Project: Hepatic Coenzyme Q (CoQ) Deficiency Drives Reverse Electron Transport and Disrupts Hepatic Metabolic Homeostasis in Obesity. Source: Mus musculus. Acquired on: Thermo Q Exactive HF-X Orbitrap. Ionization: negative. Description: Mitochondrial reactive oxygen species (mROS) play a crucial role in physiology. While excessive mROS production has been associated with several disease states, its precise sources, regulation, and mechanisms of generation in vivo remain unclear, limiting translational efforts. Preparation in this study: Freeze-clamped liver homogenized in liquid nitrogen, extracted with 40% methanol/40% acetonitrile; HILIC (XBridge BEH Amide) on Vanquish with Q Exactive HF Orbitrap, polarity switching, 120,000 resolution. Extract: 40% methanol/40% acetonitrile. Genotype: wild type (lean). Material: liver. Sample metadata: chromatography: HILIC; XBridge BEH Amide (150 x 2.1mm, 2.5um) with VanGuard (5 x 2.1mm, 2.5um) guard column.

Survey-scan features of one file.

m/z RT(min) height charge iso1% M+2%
140.012 7.78 6.3e4 - - -
312.017 7.78 6.1e4 - - -
215.046 7.78 4.6e4 - - -
358.026 7.78 4.4e4 - - -
181.917 7.78 4.2e4 - - -
533.089 7.78 4.2e4 - - -
157.014 7.78 2.9e4 - - -
103.957 7.80 1.6e5 - - -
376.136 7.80 1.4e5 1 23 -
144.067 7.80 7.7e4 - - -
535.151 7.80 6.5e4 - - -
341.995 7.80 5.2e4 - - -
325.078 7.80 3.5e4 - - -
512.076 7.80 3.1e4 - - -
135.093 7.80 3.0e4 - - -
175.025 7.82 2.0e5 - - -
133.014 7.82 1.9e5 - - -
409.060 7.82 1.0e5 - - -
372.953 7.82 8.9e4 - - -
215.017 7.82 7.3e4 - - -
101.024 7.82 6.7e4 - - -
149.108 7.82 6.6e4 - - -
163.025 7.82 6.2e4 - - -
170.046 7.82 5.3e4 - - -
210.038 7.82 4.8e4 - - -
278.013 7.82 3.7e4 - - -
290.934 7.82 3.4e4 - - -
116.974 7.82 3.3e4 - - -
351.024 7.82 3.0e4 - - -
376.039 7.82 2.8e4 - - -
142.979 7.82 2.3e4 - - -
121.014 7.82 2.0e4 - - -
268.851 7.82 2.0e4 - - -
270.849 7.82 2.0e4 - - -
148.907 7.82 1.8e4 - - -
154.996 7.84 7.0e4 - - -
72.993 7.84 6.1e4 - - -
363.098 7.84 2.8e4 - - -
102.056 7.84 2.6e4 - - -
228.205 7.84 2.1e4 - - -
292.932 7.84 1.8e4 - - -
357.042 7.86 6.2e4 - - -
71.014 7.86 5.2e4 - - -
182.922 7.86 2.6e4 - - -
112.986 7.86 2.1e4 - - -
76.970 7.89 1.6e5 - - -
82.030 7.89 9.4e4 - - -
176.984 7.89 8.8e4 - - -
127.897 7.89 6.6e4 - - -
260.997 7.89 5.0e4 - - -
121.004 7.89 4.9e4 - - -
218.913 7.89 3.2e4 - - -
296.972 7.89 2.7e4 - - -
134.973 7.89 2.2e4 - - -
281.249 7.89 2.0e4 - - -
262.955 7.89 1.8e4 - - -
139.001 7.91 2.1e5 - - -
121.030 7.91 1.7e5 - - -
261.059 7.91 1.5e5 1 8 -
221.004 7.91 1.5e5 - - -
216.916 7.91 1.3e5 - - -
284.099 7.91 5.7e4 - - -
343.062 7.91 5.4e4 - - -
354.943 7.91 5.2e4 - - -
283.041 7.91 5.0e4 - - -
294.976 7.91 4.8e4 - - -
157.872 7.91 4.8e4 - - -
199.022 7.91 4.5e4 - - -
214.988 7.91 4.5e4 - - -
356.938 7.91 4.0e4 - - -
305.848 7.91 3.9e4 - - -
303.850 7.91 3.9e4 - - -
374.949 7.91 3.5e4 - - -
296.991 7.91 3.3e4 - - -
326.969 7.91 3.0e4 - - -
242.052 7.91 2.8e4 - - -
220.945 7.91 2.6e4 - - -
244.966 7.91 2.6e4 - - -
303.007 7.91 2.5e4 - - -
334.778 7.91 2.1e4 - - -
143.035 7.91 2.0e4 - - -
182.940 7.91 2.0e4 - - -
359.119 7.93 1.9e5 - - -
215.033 7.93 1.1e5 - - -
286.974 7.93 1.0e5 - - -
87.009 7.93 8.1e4 - - -
201.038 7.93 4.4e4 - - -
236.879 7.93 4.1e4 - - -
125.024 7.93 4.1e4 - - -
368.977 7.93 3.6e4 - - -
217.030 7.93 2.9e4 - - -
182.989 7.93 2.9e4 - - -
216.945 7.93 2.7e4 - - -
146.908 7.93 2.6e4 - - -
221.012 7.93 2.5e4 - - -
410.987 7.93 2.2e4 - - -
103.957 7.96 1.4e5 - - -
320.092 7.96 1.4e5 - - -
82.030 7.96 9.3e4 - - -
352.946 7.96 5.9e4 - - -
342.074 7.96 2.5e4 - - -
206.950 7.96 2.1e4 - - -
146.046 7.98 1.2e5 - - -
140.986 7.98 3.6e4 - - -
416.899 7.98 1.9e4 - - -
261.979 7.98 1.8e4 - - -
76.970 8.00 2.0e5 - - -
270.942 8.00 1.4e5 - - -
310.935 8.00 7.8e4 - - -
267.072 8.00 4.0e4 - - -
264.926 8.00 3.3e4 - - -
173.958 8.02 9.5e4 - - -
392.938 8.02 3.2e4 - - -
254.961 8.02 2.2e4 - - -
347.075 8.02 2.2e4 - - -
141.109 8.02 2.2e4 - - -
256.092 8.05 5.8e4 - - -
196.070 8.05 5.2e4 - - -
198.954 8.05 3.4e4 - - -
572.080 8.05 3.0e4 - - -
236.063 8.05 2.1e4 - - -
302.035 8.05 1.8e4 - - -
103.004 8.07 1.3e5 - - -
294.904 8.07 3.8e4 - - -
278.074 8.07 3.1e4 - - -
334.896 8.07 2.6e4 - - -
274.177 8.07 2.4e4 - - -
246.098 8.07 2.1e4 - - -
169.012 8.07 2.0e4 - - -
121.030 8.09 1.4e5 - - -
188.939 8.09 1.0e5 - - -
113.036 8.09 5.4e4 - - -
229.953 8.09 2.0e4 - - -
174.041 8.11 1.1e5 - - -
228.932 8.11 1.0e5 - - -
153.028 8.11 4.8e4 - - -
213.049 8.11 3.7e4 - - -
784.152 8.14 1.1e5 1 32 -
99.926 8.14 7.9e4 - - -
391.571 8.14 6.9e4 2 34 -
288.145 8.14 2.9e4 - - -
235.031 8.14 2.2e4 - - -
132.067 8.14 2.2e4 - - -
76.970 8.16 2.2e5 - - -
138.020 8.16 1.5e5 1 7 -
406.097 8.16 1.9e4 - - -
156.030 8.18 2.0e5 - - -
182.010 8.18 1.6e5 - - -
162.960 8.18 1.2e5 - - -
232.925 8.18 1.1e5 - - -
100.986 8.18 8.7e4 - - -
240.964 8.18 8.0e4 - - -
90.971 8.18 7.8e4 - - -
346.929 8.18 5.6e4 - - -
94.030 8.18 5.4e4 - - -
116.035 8.18 4.8e4 - - -
304.918 8.18 4.3e4 - - -
386.921 8.18 4.2e4 - - -
352.856 8.18 4.0e4 - - -
376.907 8.18 3.4e4 - - -
236.078 8.18 3.2e4 - - -
114.020 8.18 3.1e4 - - -
134.047 8.18 3.0e4 - - -
452.893 8.18 2.4e4 - - -
444.963 8.18 2.3e4 - - -
410.882 8.18 2.1e4 - - -
117.929 8.21 1.3e5 - - -
78.959 8.21 4.8e4 - - -
144.976 8.21 3.1e4 - - -
140.925 8.21 2.9e4 - - -
112.041 8.21 2.4e4 - - -
468.924 8.21 1.8e4 - - -
196.902 8.23 7.7e4 - - -
307.115 8.23 6.1e4 - - -
274.879 8.23 5.2e4 - - -
198.897 8.23 2.3e4 - - -
421.002 8.23 2.1e4 - - -
486.974 8.23 1.8e4 - - -
417.571 8.25 6.6e4 - - -
369.099 8.25 2.1e4 - - -
147.030 8.27 2.1e5 - - -
99.926 8.27 1.6e5 - - -
290.023 8.27 1.3e5 - - -
408.020 8.27 6.1e4 - - -
355.995 8.27 4.8e4 - - -
181.917 8.27 4.0e4 - - -
372.026 8.27 3.4e4 - - -
375.019 8.27 3.2e4 - - -
389.971 8.27 3.2e4 - - -
175.953 8.27 2.9e4 - - -
141.921 8.27 2.1e4 - - -
295.941 8.27 1.8e4 - - -
174.052 8.30 2.1e5 - - -
353.028 8.30 1.7e5 - - -
221.983 8.30 1.4e5 - - -
326.017 8.30 1.2e5 - - -
147.043 8.30 1.2e5 - - -
243.944 8.30 1.1e5 - - -
231.023 8.30 6.7e4 - - -
435.031 8.30 6.3e4 - - -
